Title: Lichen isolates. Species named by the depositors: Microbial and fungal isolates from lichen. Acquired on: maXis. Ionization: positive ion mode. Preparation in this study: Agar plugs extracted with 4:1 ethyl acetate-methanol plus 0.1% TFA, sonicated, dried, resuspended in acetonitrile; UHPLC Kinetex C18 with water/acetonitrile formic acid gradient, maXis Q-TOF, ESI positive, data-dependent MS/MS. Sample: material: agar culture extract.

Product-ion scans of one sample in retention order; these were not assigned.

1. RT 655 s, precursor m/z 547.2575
<pre>
136.072 : 0.03
152.082 : 0.04
164.104 : 0.04
267.181 : 0.04
351.657 : 0.04
408.051 : 0.03
432.360 : 0.03
522.238 : 0.03
522.529 : 0.03
537.573 : 0.05
543.630 : 0.03
544.240 : 0.12
545.400 : 0.05
547.251 : 1.00
</pre>

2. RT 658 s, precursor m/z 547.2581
<pre>
144.042 : 0.07
373.046 : 0.07
380.194 : 0.06
407.291 : 0.07
409.310 : 0.07
419.227 : 0.07
472.366 : 0.07
493.194 : 0.07
501.067 : 0.08
526.304 : 0.07
528.092 : 0.08
545.080 : 0.12
545.262 : 0.08
547.253 : 1.00
</pre>

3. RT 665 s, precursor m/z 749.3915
<pre>
225.120 : 0.04
265.106 : 0.04
362.165 : 0.04
411.181 : 0.04
459.218 : 0.15
460.214 : 0.05
461.221 : 0.07
557.049 : 0.04
604.312 : 0.06
624.332 : 0.04
632.304 : 0.28
641.052 : 0.05
650.311 : 0.09
749.382 : 1.00
</pre>

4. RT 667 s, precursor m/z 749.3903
<pre>
255.059 : 0.09
362.162 : 0.11
459.219 : 0.06
466.168 : 0.06
472.237 : 0.07
495.080 : 0.06
525.275 : 0.07
604.315 : 0.12
632.302 : 0.17
633.318 : 0.10
641.078 : 0.05
650.317 : 0.19
706.368 : 0.06
749.382 : 1.00
</pre>

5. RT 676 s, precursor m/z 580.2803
<pre>
136.077 : 0.18
146.060 : 0.11
171.156 : 0.14
174.053 : 0.23
181.096 : 0.14
235.141 : 0.18
262.156 : 0.10
290.146 : 0.22
382.134 : 0.13
417.211 : 0.29
481.210 : 0.38
552.283 : 0.31
553.287 : 0.12
580.275 : 1.00
</pre>

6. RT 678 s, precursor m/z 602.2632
<pre>
103.057 : 0.07
310.269 : 0.06
310.292 : 0.12
311.275 : 0.13
322.130 : 0.06
388.825 : 0.07
400.194 : 0.06
401.220 : 0.10
405.735 : 0.07
558.241 : 0.10
563.599 : 0.06
599.250 : 0.10
599.725 : 0.08
602.256 : 1.00
</pre>

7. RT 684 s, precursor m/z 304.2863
<pre>
118.085 : 0.08
122.085 : 0.07
140.064 : 0.07
214.968 : 0.07
216.052 : 0.07
238.224 : 0.08
242.241 : 0.07
245.801 : 0.08
256.231 : 0.08
256.263 : 0.25
261.061 : 0.07
286.265 : 0.08
287.266 : 0.08
304.284 : 1.00
</pre>

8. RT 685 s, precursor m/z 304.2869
<pre>
51.013 : 0.03
96.994 : 0.03
111.913 : 0.03
143.949 : 0.02
158.099 : 0.03
179.033 : 0.03
196.048 : 0.03
198.191 : 0.03
238.987 : 0.02
256.264 : 0.13
257.263 : 0.03
287.104 : 0.03
290.894 : 0.03
304.285 : 1.00
</pre>

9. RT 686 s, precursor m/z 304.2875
<pre>
48.973 : 0.03
79.036 : 0.03
155.074 : 0.02
199.117 : 0.03
200.104 : 0.02
203.942 : 0.03
211.000 : 0.03
245.895 : 0.05
256.263 : 0.09
257.280 : 0.03
258.276 : 0.02
261.077 : 0.02
273.043 : 0.03
304.285 : 1.00
</pre>

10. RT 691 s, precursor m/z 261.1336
<pre>
136.040 : 0.06
142.986 : 0.07
169.023 : 0.07
195.071 : 0.06
202.980 : 0.07
203.136 : 0.05
254.079 : 0.07
259.003 : 0.05
259.095 : 0.21
259.281 : 0.12
261.132 : 1.00
</pre>

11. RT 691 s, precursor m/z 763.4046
<pre>
441.220 : 0.04
459.222 : 0.19
460.221 : 0.07
490.189 : 0.04
539.284 : 0.05
588.265 : 0.05
604.310 : 0.14
606.304 : 0.04
632.316 : 0.06
633.305 : 0.09
650.313 : 0.17
651.319 : 0.08
719.373 : 0.05
763.402 : 1.00
</pre>

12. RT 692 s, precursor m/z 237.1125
<pre>
128.986 : 0.04
133.084 : 0.05
149.163 : 0.05
150.122 : 0.04
151.080 : 0.06
166.081 : 0.04
169.969 : 0.05
223.106 : 0.22
223.145 : 0.06
224.109 : 0.05
227.189 : 0.04
231.235 : 0.04
235.083 : 0.04
237.110 : 1.00
</pre>

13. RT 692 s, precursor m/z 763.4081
<pre>
459.220 : 0.27
460.222 : 0.04
539.283 : 0.02
540.281 : 0.03
604.311 : 0.03
606.288 : 0.02
632.303 : 0.13
633.307 : 0.06
634.307 : 0.04
650.313 : 0.12
651.324 : 0.06
719.380 : 0.03
720.381 : 0.03
763.397 : 1.00
</pre>

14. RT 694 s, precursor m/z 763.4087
<pre>
459.221 : 0.12
460.221 : 0.03
461.219 : 0.01
539.280 : 0.01
540.284 : 0.01
604.310 : 0.03
632.303 : 0.11
633.307 : 0.04
639.360 : 0.01
650.314 : 0.08
651.307 : 0.02
719.376 : 0.02
720.382 : 0.01
763.398 : 1.00
</pre>

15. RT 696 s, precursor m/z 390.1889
<pre>
165.109 : 0.03
222.124 : 0.03
282.127 : 0.03
285.108 : 0.03
297.127 : 0.03
320.667 : 0.03
325.145 : 0.04
326.172 : 0.03
332.157 : 0.03
341.153 : 0.03
361.054 : 0.04
369.315 : 0.02
380.130 : 0.03
390.186 : 1.00
</pre>

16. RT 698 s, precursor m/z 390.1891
<pre>
67.957 : 0.04
138.053 : 0.04
164.108 : 0.08
222.093 : 0.04
232.115 : 0.07
243.118 : 0.04
252.124 : 0.04
297.139 : 0.04
314.139 : 0.04
331.752 : 0.04
340.652 : 0.05
383.188 : 0.08
383.690 : 0.04
390.185 : 1.00
</pre>

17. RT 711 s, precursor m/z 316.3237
<pre>
54.007 : 0.04
106.087 : 0.04
128.970 : 0.03
164.015 : 0.03
199.117 : 0.03
205.880 : 0.03
226.005 : 0.03
233.131 : 0.03
235.068 : 0.04
247.060 : 0.03
282.272 : 0.05
298.100 : 0.03
300.289 : 0.07
316.321 : 1.00
</pre>

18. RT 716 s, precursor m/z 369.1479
<pre>
160.073 : 0.08
170.095 : 0.08
186.085 : 0.09
200.105 : 0.11
201.116 : 0.09
202.120 : 0.08
240.102 : 0.13
258.134 : 0.08
305.131 : 0.08
323.141 : 0.12
341.149 : 1.00
342.154 : 0.28
352.128 : 0.08
369.144 : 0.92
</pre>

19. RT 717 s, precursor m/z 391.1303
<pre>
73.991 : 0.04
93.868 : 0.05
125.094 : 0.05
134.047 : 0.20
149.024 : 0.05
153.018 : 0.06
194.113 : 0.05
207.038 : 0.04
226.227 : 0.05
239.812 : 0.04
258.135 : 0.10
320.011 : 0.05
345.275 : 0.05
391.125 : 1.00
</pre>

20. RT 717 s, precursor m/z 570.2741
<pre>
156.079 : 0.10
170.067 : 0.10
246.050 : 0.09
307.147 : 0.09
333.080 : 0.12
356.203 : 0.10
395.485 : 0.09
407.077 : 0.09
443.070 : 0.10
443.206 : 0.11
535.991 : 0.10
542.265 : 0.12
568.330 : 0.12
570.269 : 1.00
</pre>

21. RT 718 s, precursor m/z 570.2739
<pre>
170.008 : 0.06
262.036 : 0.07
307.102 : 0.07
339.038 : 0.07
355.081 : 0.06
404.177 : 0.06
426.068 : 0.06
471.826 : 0.07
473.167 : 0.06
542.279 : 0.11
542.318 : 0.07
567.754 : 0.11
568.278 : 0.07
570.267 : 1.00
</pre>

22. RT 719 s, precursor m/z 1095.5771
<pre>
159.091 : 0.18
171.149 : 0.08
269.120 : 0.07
286.155 : 0.27
322.157 : 0.10
350.153 : 0.12
362.209 : 0.09
385.221 : 0.13
449.215 : 0.20
450.213 : 0.09
521.294 : 0.11
547.292 : 0.11
548.287 : 1.00
549.286 : 0.37
</pre>

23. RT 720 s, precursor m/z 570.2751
<pre>
113.057 : 0.09
308.275 : 0.06
321.312 : 0.07
336.124 : 0.07
369.155 : 0.05
437.724 : 0.06
439.179 : 0.06
453.212 : 0.06
529.482 : 0.05
543.102 : 0.06
555.172 : 0.11
567.259 : 0.06
568.366 : 0.06
570.267 : 1.00
</pre>

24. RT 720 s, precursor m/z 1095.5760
<pre>
131.898 : 0.10
136.082 : 0.10
159.089 : 0.13
263.142 : 0.11
286.153 : 0.16
322.154 : 0.12
332.157 : 0.13
350.153 : 0.26
351.152 : 0.16
362.206 : 0.11
385.222 : 0.21
520.284 : 0.18
548.289 : 1.00
549.282 : 0.44
</pre>

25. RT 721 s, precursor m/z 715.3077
<pre>
102.131 : 0.07
230.002 : 0.07
347.148 : 0.09
368.142 : 0.13
395.137 : 0.07
499.188 : 0.08
505.237 : 0.07
542.614 : 0.07
571.235 : 0.08
602.222 : 0.08
624.234 : 0.11
656.245 : 0.08
698.697 : 0.08
715.299 : 1.00
</pre>

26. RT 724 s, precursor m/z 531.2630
<pre>
232.138 : 0.07
240.056 : 0.07
279.783 : 0.06
282.871 : 0.08
348.143 : 0.06
383.174 : 0.06
397.185 : 0.06
398.201 : 0.08
412.211 : 0.08
485.468 : 0.07
511.290 : 0.05
511.322 : 0.06
529.464 : 0.07
531.256 : 1.00
</pre>

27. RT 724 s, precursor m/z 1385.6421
<pre>
130.063 : 0.03
293.118 : 0.04
309.710 : 0.04
319.159 : 0.05
346.052 : 0.03
346.154 : 1.00
347.158 : 0.19
347.743 : 0.03
348.169 : 0.23
692.320 : 0.04
693.316 : 0.49
694.323 : 0.21
695.330 : 0.06
696.331 : 0.06
</pre>

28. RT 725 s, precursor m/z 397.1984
<pre>
109.855 : 0.03
164.106 : 0.12
219.093 : 0.03
222.098 : 0.03
231.105 : 0.10
255.098 : 0.03
307.101 : 0.03
317.829 : 0.03
318.151 : 0.05
322.658 : 0.05
332.148 : 0.05
337.333 : 0.03
339.086 : 0.03
397.194 : 1.00
</pre>

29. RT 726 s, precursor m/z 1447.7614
<pre>
336.188 : 0.11
386.227 : 0.05
499.294 : 0.13
500.290 : 0.11
517.299 : 0.25
518.308 : 0.06
519.307 : 0.07
630.390 : 0.15
642.335 : 0.06
693.319 : 0.05
755.433 : 1.00
756.438 : 0.56
757.443 : 0.16
758.454 : 0.08
</pre>

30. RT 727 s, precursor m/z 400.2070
<pre>
231.096 : 0.10
235.199 : 0.08
277.129 : 0.08
310.133 : 0.09
341.152 : 0.11
365.188 : 0.08
390.198 : 0.20
394.682 : 0.11
397.199 : 0.56
397.312 : 0.11
397.696 : 1.00
397.750 : 0.08
398.197 : 0.42
398.693 : 0.08
</pre>

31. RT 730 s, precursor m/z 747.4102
<pre>
397.181 : 0.08
473.235 : 0.20
474.415 : 0.07
514.219 : 0.08
528.859 : 0.08
601.251 : 0.06
616.310 : 0.16
634.322 : 0.20
635.329 : 0.07
665.269 : 0.07
681.517 : 0.09
703.372 : 0.08
704.365 : 0.07
747.405 : 1.00
</pre>

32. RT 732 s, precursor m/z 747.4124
<pre>
256.263 : 0.22
376.180 : 0.27
428.236 : 0.25
473.232 : 1.00
474.235 : 0.59
588.331 : 0.33
596.526 : 0.22
616.310 : 0.56
617.313 : 0.24
622.354 : 0.31
633.332 : 0.22
634.320 : 0.95
635.322 : 0.50
636.364 : 0.23
</pre>

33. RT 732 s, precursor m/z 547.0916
<pre>
227.143 : 0.12
274.162 : 0.10
284.097 : 0.10
298.042 : 0.35
311.055 : 0.24
311.091 : 0.11
321.037 : 0.11
355.049 : 0.14
385.229 : 0.10
405.386 : 0.10
468.051 : 0.10
501.082 : 0.27
516.048 : 0.10
547.087 : 1.00
</pre>

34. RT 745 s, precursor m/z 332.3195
<pre>
116.063 : 0.08
145.069 : 0.10
194.102 : 0.13
219.093 : 0.08
272.037 : 0.08
282.269 : 0.10
283.873 : 0.08
284.298 : 0.16
285.296 : 0.14
295.909 : 0.08
300.107 : 0.08
305.030 : 0.08
330.297 : 0.08
332.315 : 1.00
</pre>

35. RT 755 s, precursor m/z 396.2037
<pre>
119.079 : 0.17
163.120 : 0.18
180.014 : 0.17
202.912 : 0.20
203.082 : 0.19
205.123 : 0.18
267.124 : 0.29
268.125 : 0.17
285.133 : 1.00
286.123 : 0.27
323.175 : 0.25
324.188 : 0.22
379.314 : 0.23
381.299 : 0.18
</pre>

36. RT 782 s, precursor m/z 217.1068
<pre>
111.116 : 0.07
118.884 : 0.07
169.082 : 0.04
178.078 : 0.05
183.058 : 0.07
185.075 : 0.08
190.937 : 0.05
199.940 : 0.05
199.963 : 0.05
210.916 : 0.05
215.251 : 0.05
217.104 : 1.00
</pre>

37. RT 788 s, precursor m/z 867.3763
<pre>
263.993 : 0.04
282.148 : 0.05
332.387 : 0.04
437.201 : 0.04
452.259 : 0.03
453.093 : 0.03
453.167 : 1.00
454.173 : 0.32
455.171 : 0.13
457.178 : 0.03
608.677 : 0.04
673.875 : 0.03
804.831 : 0.03
865.104 : 0.03
</pre>

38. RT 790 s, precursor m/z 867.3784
<pre>
229.740 : 0.06
254.806 : 0.05
269.774 : 0.06
402.714 : 0.07
437.195 : 0.14
438.195 : 0.06
438.254 : 0.06
453.165 : 1.00
454.169 : 0.40
455.168 : 0.07
456.166 : 0.07
457.172 : 0.07
584.274 : 0.06
708.089 : 0.06
</pre>

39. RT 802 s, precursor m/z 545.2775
<pre>
190.103 : 0.07
208.059 : 0.08
268.141 : 0.08
275.059 : 0.07
378.321 : 0.18
383.817 : 0.07
396.340 : 0.07
411.762 : 0.08
500.118 : 0.08
517.306 : 0.08
528.404 : 0.10
531.274 : 0.07
534.136 : 0.07
545.273 : 1.00
</pre>

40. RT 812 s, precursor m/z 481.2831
<pre>
121.108 : 0.10
204.932 : 0.10
265.245 : 0.12
281.894 : 0.11
337.269 : 0.59
338.277 : 0.69
339.276 : 0.23
421.393 : 0.10
422.366 : 0.12
462.428 : 0.15
477.436 : 0.11
478.298 : 0.20
479.429 : 0.15
481.276 : 1.00
</pre>

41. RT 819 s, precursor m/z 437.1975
<pre>
155.073 : 0.06
184.861 : 0.06
226.011 : 0.06
320.876 : 0.06
339.291 : 0.11
339.327 : 0.07
345.996 : 0.05
354.072 : 0.05
393.003 : 0.06
419.255 : 0.05
429.196 : 0.06
434.266 : 0.05
435.237 : 0.07
437.193 : 1.00
</pre>

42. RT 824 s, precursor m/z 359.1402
<pre>
119.162 : 0.03
186.057 : 0.05
216.031 : 0.06
220.001 : 0.03
281.817 : 0.04
294.046 : 0.04
299.232 : 0.03
308.827 : 0.04
322.265 : 0.04
323.338 : 0.03
359.136 : 1.00
</pre>

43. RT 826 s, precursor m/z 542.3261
<pre>
146.983 : 0.29
182.103 : 0.09
212.997 : 0.08
247.241 : 0.08
337.272 : 0.16
338.273 : 0.10
389.005 : 0.08
424.402 : 0.09
483.233 : 0.22
483.244 : 0.14
483.877 : 0.08
484.241 : 0.17
518.320 : 0.08
542.321 : 1.00
</pre>

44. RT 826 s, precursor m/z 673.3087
<pre>
69.940 : 0.03
97.852 : 0.03
174.022 : 0.04
182.081 : 0.30
183.080 : 0.03
196.112 : 0.40
197.117 : 0.09
293.984 : 0.04
295.145 : 0.04
337.154 : 1.00
338.159 : 0.30
339.159 : 0.07
416.956 : 0.03
653.984 : 0.03
</pre>

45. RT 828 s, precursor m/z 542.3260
<pre>
107.086 : 0.04
146.982 : 0.16
161.132 : 0.04
272.182 : 0.04
337.276 : 0.07
342.330 : 0.04
359.263 : 0.07
393.319 : 0.05
483.249 : 0.25
484.248 : 0.07
508.993 : 0.04
518.309 : 0.05
540.230 : 0.04
542.318 : 1.00
</pre>

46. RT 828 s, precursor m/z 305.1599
<pre>
103.046 : 0.05
105.034 : 0.08
209.076 : 0.05
217.109 : 0.05
235.904 : 0.07
237.886 : 0.12
242.724 : 0.06
247.163 : 0.05
251.093 : 0.06
276.907 : 0.08
278.892 : 0.06
283.883 : 0.06
284.084 : 0.07
305.158 : 1.00
</pre>

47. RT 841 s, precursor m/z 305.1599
<pre>
73.026 : 0.03
182.055 : 0.03
237.104 : 0.03
245.158 : 0.04
245.872 : 0.03
262.107 : 0.03
265.142 : 0.03
267.025 : 0.03
271.797 : 0.03
300.807 : 0.03
302.376 : 0.03
302.843 : 0.02
303.138 : 0.14
305.157 : 1.00
</pre>

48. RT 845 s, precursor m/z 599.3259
<pre>
135.986 : 0.10
302.037 : 0.10
335.139 : 0.09
338.961 : 0.09
381.189 : 0.09
405.882 : 0.08
442.123 : 0.10
455.417 : 0.09
496.674 : 0.08
529.278 : 0.09
558.746 : 0.08
561.628 : 0.09
571.319 : 0.08
599.320 : 1.00
</pre>

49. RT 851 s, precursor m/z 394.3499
<pre>
120.044 : 0.11
142.083 : 0.08
168.868 : 0.08
181.114 : 0.08
211.149 : 0.10
214.991 : 0.08
227.183 : 0.08
241.950 : 0.08
270.222 : 0.10
281.210 : 0.08
319.011 : 0.08
378.331 : 0.16
379.315 : 0.09
394.346 : 1.00
</pre>

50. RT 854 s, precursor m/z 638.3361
<pre>
251.175 : 0.08
314.280 : 0.08
349.277 : 0.08
386.227 : 0.08
501.254 : 0.09
543.052 : 0.08
567.267 : 0.08
583.796 : 0.09
610.338 : 0.08
619.429 : 0.08
634.575 : 0.08
634.665 : 0.09
635.317 : 0.10
638.333 : 1.00
</pre>

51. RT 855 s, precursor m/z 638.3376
<pre>
107.049 : 0.05
174.120 : 0.05
320.214 : 0.05
377.001 : 0.05
377.317 : 0.10
439.187 : 0.05
457.970 : 0.06
480.360 : 0.05
500.137 : 0.05
509.146 : 0.05
562.069 : 0.06
571.431 : 0.05
632.625 : 0.05
638.331 : 1.00
</pre>

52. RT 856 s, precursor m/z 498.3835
<pre>
123.131 : 0.04
184.072 : 0.05
236.149 : 0.30
237.150 : 0.04
304.175 : 0.04
343.763 : 0.06
355.032 : 0.05
398.336 : 0.04
428.059 : 0.05
445.154 : 0.04
458.915 : 0.05
480.370 : 0.11
496.335 : 0.10
498.379 : 1.00
</pre>

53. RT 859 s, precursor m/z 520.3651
<pre>
174.147 : 0.06
260.062 : 0.06
421.087 : 0.06
423.685 : 0.09
432.331 : 0.06
433.294 : 0.39
434.286 : 0.18
435.295 : 0.09
438.336 : 0.06
446.361 : 0.07
456.518 : 0.08
500.038 : 0.08
518.221 : 0.06
520.359 : 1.00
</pre>

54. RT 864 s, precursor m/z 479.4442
<pre>
216.059 : 0.08
225.136 : 0.07
237.016 : 0.07
256.745 : 0.07
308.288 : 0.10
321.333 : 0.10
339.287 : 1.00
340.294 : 0.28
421.361 : 0.08
422.019 : 0.07
461.424 : 0.16
462.438 : 0.10
463.421 : 0.09
479.441 : 0.21
</pre>

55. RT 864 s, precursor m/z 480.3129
<pre>
93.069 : 0.05
107.086 : 0.08
125.106 : 0.05
165.167 : 0.06
177.163 : 0.06
216.058 : 0.06
321.324 : 0.06
339.218 : 0.06
339.288 : 1.00
340.292 : 0.38
341.294 : 0.06
427.487 : 0.06
461.429 : 0.19
462.430 : 0.10
</pre>

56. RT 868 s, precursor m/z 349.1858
<pre>
103.016 : 0.08
193.869 : 0.10
240.991 : 0.10
251.161 : 0.08
253.898 : 0.08
289.155 : 0.11
305.917 : 0.08
308.908 : 0.08
320.980 : 0.09
325.024 : 0.08
347.173 : 0.09
347.232 : 0.09
347.273 : 0.17
349.182 : 1.00
</pre>

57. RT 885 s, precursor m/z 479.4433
<pre>
117.070 : 0.08
133.082 : 0.08
321.320 : 0.14
322.331 : 0.12
339.295 : 0.13
423.373 : 0.11
445.339 : 0.08
461.424 : 0.18
462.426 : 0.14
465.032 : 0.09
476.797 : 0.08
477.259 : 0.08
477.427 : 0.12
479.438 : 1.00
</pre>

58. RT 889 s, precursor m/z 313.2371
<pre>
109.105 : 0.04
121.892 : 0.05
146.976 : 0.04
150.862 : 0.06
205.155 : 0.04
240.112 : 0.04
277.793 : 0.05
282.881 : 0.06
293.037 : 0.04
293.760 : 0.04
311.123 : 0.04
311.205 : 0.05
311.271 : 0.05
313.236 : 1.00
</pre>

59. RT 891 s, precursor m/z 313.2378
<pre>
108.054 : 0.04
147.960 : 0.04
149.064 : 0.04
158.974 : 0.05
163.150 : 0.04
169.800 : 0.04
226.952 : 0.05
240.096 : 0.04
258.067 : 0.04
265.934 : 0.04
266.213 : 0.04
270.062 : 0.04
310.898 : 0.04
313.234 : 1.00
</pre>

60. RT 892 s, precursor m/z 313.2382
<pre>
69.016 : 0.04
89.941 : 0.03
128.975 : 0.05
171.005 : 0.04
175.009 : 0.03
189.018 : 0.04
226.218 : 0.04
243.982 : 0.03
256.914 : 0.04
272.898 : 0.03
293.105 : 0.03
293.282 : 0.03
311.200 : 0.04
313.234 : 1.00
</pre>

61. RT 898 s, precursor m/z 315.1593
<pre>
76.079 : 0.09
129.099 : 0.09
171.001 : 0.07
187.106 : 0.06
200.969 : 0.07
251.926 : 0.08
279.201 : 0.08
293.343 : 0.08
299.153 : 0.08
299.263 : 0.09
303.187 : 0.07
303.902 : 0.07
313.230 : 0.14
315.158 : 1.00
</pre>

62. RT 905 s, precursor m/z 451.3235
<pre>
129.985 : 0.09
168.932 : 0.09
189.121 : 0.09
199.150 : 0.07
223.050 : 0.09
244.165 : 0.08
269.190 : 0.12
285.094 : 0.08
393.302 : 0.08
408.111 : 0.08
411.313 : 0.08
448.482 : 0.07
449.286 : 0.16
451.320 : 1.00
</pre>

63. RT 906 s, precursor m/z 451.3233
<pre>
121.104 : 0.06
175.090 : 0.05
185.010 : 0.06
199.142 : 0.08
217.156 : 0.05
266.251 : 0.05
269.190 : 0.06
270.035 : 0.05
393.312 : 0.06
411.325 : 0.09
412.324 : 0.05
437.928 : 0.05
449.289 : 0.29
451.317 : 1.00
</pre>

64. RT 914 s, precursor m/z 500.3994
<pre>
91.921 : 0.08
111.116 : 0.07
132.072 : 0.08
188.123 : 0.08
226.952 : 0.12
236.150 : 1.00
236.192 : 0.07
237.152 : 0.17
237.190 : 0.07
299.163 : 0.07
333.204 : 0.11
482.392 : 0.15
483.388 : 0.09
500.395 : 1.00
</pre>

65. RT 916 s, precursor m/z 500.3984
<pre>
86.909 : 0.02
131.063 : 0.02
135.117 : 0.03
162.108 : 0.02
164.145 : 0.02
226.953 : 0.04
236.150 : 0.44
237.152 : 0.06
238.153 : 0.04
412.798 : 0.02
458.056 : 0.02
482.384 : 0.03
483.396 : 0.02
500.394 : 1.00
</pre>

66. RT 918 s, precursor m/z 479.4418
<pre>
125.110 : 0.05
127.032 : 0.05
137.068 : 0.06
225.145 : 0.06
294.887 : 0.05
321.326 : 0.20
322.321 : 0.08
390.019 : 0.06
390.770 : 0.05
409.316 : 0.06
421.356 : 0.16
461.430 : 0.33
462.432 : 0.22
479.440 : 1.00
</pre>

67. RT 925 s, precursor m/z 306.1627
<pre>
57.916 : 0.29
141.126 : 0.31
143.159 : 0.27
149.023 : 1.00
158.152 : 0.29
191.063 : 0.29
193.077 : 0.30
206.986 : 0.29
240.253 : 0.40
251.200 : 0.39
253.071 : 0.35
255.136 : 0.36
304.189 : 0.29
306.159 : 0.90
</pre>

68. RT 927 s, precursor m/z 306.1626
<pre>
116.866 : 0.38
127.935 : 0.34
149.020 : 1.00
158.964 : 0.42
184.878 : 0.42
202.875 : 0.34
219.857 : 0.34
239.165 : 0.36
239.821 : 0.45
279.141 : 0.42
</pre>

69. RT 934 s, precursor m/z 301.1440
<pre>
109.101 : 0.54
117.957 : 0.56
124.969 : 0.58
137.084 : 0.49
150.032 : 0.55
173.825 : 0.53
183.807 : 0.55
190.173 : 0.48
203.099 : 0.74
220.891 : 0.65
245.079 : 1.00
279.267 : 0.57
283.185 : 0.58
299.063 : 0.49
</pre>

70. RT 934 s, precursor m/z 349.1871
<pre>
158.062 : 0.68
165.120 : 0.74
171.073 : 1.00
188.071 : 0.66
199.063 : 0.79
200.081 : 0.69
256.104 : 0.73
263.892 : 0.68
277.905 : 0.77
283.159 : 0.79
296.117 : 0.97
304.252 : 0.69
</pre>

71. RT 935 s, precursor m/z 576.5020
<pre>
155.009 : 0.08
219.174 : 0.09
232.784 : 0.08
250.154 : 0.07
261.145 : 0.11
300.317 : 0.07
301.140 : 1.00
302.149 : 0.11
316.326 : 0.09
396.186 : 0.08
410.656 : 0.08
437.058 : 0.08
559.494 : 0.08
576.498 : 0.40
</pre>

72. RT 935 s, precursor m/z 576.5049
<pre>
136.914 : 0.08
163.106 : 0.07
187.904 : 0.07
219.176 : 0.14
226.951 : 0.07
268.715 : 0.07
297.240 : 0.06
298.310 : 0.19
299.315 : 0.12
301.140 : 1.00
301.214 : 0.09
302.147 : 0.18
319.153 : 0.12
433.362 : 0.07
</pre>

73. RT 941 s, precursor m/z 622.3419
<pre>
165.036 : 0.08
165.082 : 0.09
200.002 : 0.07
226.949 : 0.08
252.887 : 0.07
283.970 : 0.06
301.146 : 0.07
308.904 : 0.07
325.270 : 0.08
378.315 : 0.09
614.233 : 0.07
619.391 : 0.14
620.078 : 0.11
622.334 : 1.00
</pre>

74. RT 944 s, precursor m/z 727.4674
<pre>
149.024 : 0.07
179.172 : 0.08
278.088 : 0.06
291.193 : 0.06
301.141 : 0.08
447.387 : 0.09
542.058 : 0.06
547.666 : 0.06
560.305 : 0.06
563.569 : 0.06
566.498 : 0.06
591.549 : 0.06
673.766 : 0.07
727.460 : 1.00
</pre>

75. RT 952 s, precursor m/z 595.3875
<pre>
157.070 : 0.55
186.122 : 0.53
265.959 : 0.58
315.286 : 0.61
320.128 : 0.53
347.159 : 0.52
361.216 : 0.57
369.242 : 0.53
385.038 : 0.52
439.775 : 0.65
517.025 : 0.72
524.137 : 0.58
578.507 : 1.00
586.809 : 0.54
</pre>

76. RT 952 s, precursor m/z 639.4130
<pre>
129.991 : 0.10
158.929 : 0.07
161.817 : 0.07
228.068 : 0.07
282.074 : 0.08
284.148 : 0.07
315.169 : 0.07
375.194 : 0.07
377.329 : 0.17
415.234 : 0.07
482.752 : 0.07
559.372 : 0.07
569.619 : 0.07
639.407 : 1.00
</pre>

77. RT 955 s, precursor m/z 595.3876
<pre>
111.034 : 0.65
155.065 : 1.00
207.998 : 0.83
274.907 : 0.74
371.253 : 0.72
386.735 : 0.68
449.511 : 0.88
553.044 : 0.71
561.983 : 0.65
592.471 : 0.92
592.876 : 0.65
593.273 : 0.66
593.341 : 0.66
593.522 : 0.89
</pre>

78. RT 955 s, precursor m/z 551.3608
<pre>
127.033 : 0.05
142.054 : 0.05
156.079 : 0.05
171.065 : 0.05
215.087 : 0.05
288.164 : 0.07
329.183 : 0.06
415.214 : 0.05
466.237 : 0.05
480.743 : 0.05
514.454 : 0.05
519.694 : 0.05
543.751 : 0.05
551.357 : 1.00
</pre>

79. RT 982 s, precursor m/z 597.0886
<pre>
207.998 : 0.06
208.941 : 0.05
224.088 : 0.06
226.185 : 0.06
226.949 : 0.05
323.126 : 0.07
329.255 : 0.05
372.127 : 0.05
413.258 : 0.06
435.931 : 0.05
455.192 : 0.05
485.858 : 0.05
594.340 : 0.07
597.081 : 1.00
</pre>

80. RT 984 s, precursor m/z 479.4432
<pre>
101.040 : 0.05
125.109 : 0.06
158.964 : 0.05
225.140 : 0.13
253.252 : 0.06
310.004 : 0.05
423.365 : 0.09
436.261 : 0.05
455.410 : 0.05
459.028 : 0.05
461.429 : 0.45
462.433 : 0.07
469.452 : 0.05
479.439 : 1.00
</pre>

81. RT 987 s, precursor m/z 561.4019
<pre>
166.083 : 0.06
199.134 : 0.06
226.950 : 0.05
262.201 : 0.05
277.146 : 0.06
309.689 : 0.06
333.895 : 0.06
333.982 : 0.05
464.746 : 0.06
472.854 : 0.05
487.268 : 0.06
538.788 : 0.05
559.385 : 0.07
561.396 : 1.00
</pre>

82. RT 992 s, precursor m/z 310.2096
<pre>
54.994 : 0.14
155.143 : 0.20
158.147 : 0.19
174.025 : 0.17
186.146 : 0.14
224.207 : 0.15
225.864 : 0.16
259.908 : 0.18
284.286 : 0.29
285.295 : 0.11
290.992 : 0.17
310.206 : 1.00
</pre>

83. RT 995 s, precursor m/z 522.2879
<pre>
110.103 : 0.08
184.077 : 0.08
251.920 : 0.08
263.239 : 0.09
321.383 : 0.08
337.275 : 1.00
338.281 : 0.35
339.277 : 0.08
385.175 : 0.08
453.131 : 0.09
474.241 : 0.08
491.732 : 0.08
501.312 : 0.10
507.476 : 0.09
</pre>

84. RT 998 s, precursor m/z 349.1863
<pre>
123.043 : 0.78
140.989 : 0.58
171.065 : 0.50
175.201 : 0.69
200.064 : 0.65
203.136 : 0.61
216.072 : 1.00
252.868 : 0.60
262.775 : 0.67
265.726 : 0.57
273.915 : 0.74
285.865 : 0.51
307.276 : 0.58
309.198 : 0.40
</pre>

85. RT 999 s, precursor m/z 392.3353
<pre>
107.969 : 0.08
131.085 : 0.07
143.074 : 0.08
149.034 : 0.08
172.112 : 0.19
174.124 : 0.09
175.955 : 0.07
201.155 : 0.08
237.153 : 0.07
239.178 : 0.08
279.167 : 0.07
330.770 : 0.07
388.306 : 0.09
392.332 : 1.00
</pre>

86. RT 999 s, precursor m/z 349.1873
<pre>
51.914 : 0.58
94.074 : 0.83
143.045 : 0.74
146.995 : 0.58
154.061 : 0.58
199.061 : 0.60
206.877 : 0.86
212.074 : 0.55
216.062 : 1.00
289.151 : 0.69
304.255 : 0.62
306.829 : 0.65
310.205 : 0.62
347.154 : 0.69
</pre>

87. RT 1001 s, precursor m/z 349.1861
<pre>
154.088 : 0.08
208.889 : 0.07
212.068 : 0.06
216.069 : 0.07
221.101 : 0.07
238.089 : 0.07
244.099 : 0.09
252.103 : 0.07
257.283 : 0.10
266.115 : 0.07
309.200 : 0.07
314.007 : 0.09
333.785 : 0.08
349.182 : 1.00
</pre>

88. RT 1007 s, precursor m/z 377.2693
<pre>
128.065 : 0.06
128.959 : 0.05
151.101 : 0.05
184.121 : 0.06
195.112 : 0.05
272.300 : 0.05
292.719 : 0.05
309.205 : 0.05
310.126 : 0.05
333.007 : 0.05
343.893 : 0.06
357.267 : 0.05
361.250 : 0.06
377.265 : 1.00
</pre>

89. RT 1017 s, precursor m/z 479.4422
<pre>
128.155 : 0.09
213.049 : 0.09
225.146 : 0.19
245.186 : 0.09
321.321 : 0.12
411.890 : 0.13
422.363 : 0.12
423.376 : 0.10
450.021 : 0.09
461.429 : 0.25
462.426 : 0.13
463.451 : 0.11
477.309 : 0.13
479.439 : 1.00
</pre>

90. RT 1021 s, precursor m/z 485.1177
<pre>
112.985 : 0.06
226.961 : 0.07
236.259 : 0.06
267.243 : 0.08
331.940 : 0.07
335.974 : 0.06
355.100 : 0.06
357.350 : 0.08
372.930 : 0.06
468.339 : 0.06
475.096 : 0.06
482.297 : 0.09
483.380 : 0.09
485.115 : 1.00
</pre>

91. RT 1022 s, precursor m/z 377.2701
<pre>
117.120 : 0.06
191.121 : 0.06
212.207 : 0.06
228.174 : 0.05
238.910 : 0.06
248.130 : 0.05
253.188 : 0.05
283.229 : 0.05
293.220 : 0.05
300.224 : 0.06
355.936 : 0.05
357.278 : 0.06
375.294 : 0.11
377.265 : 1.00
</pre>
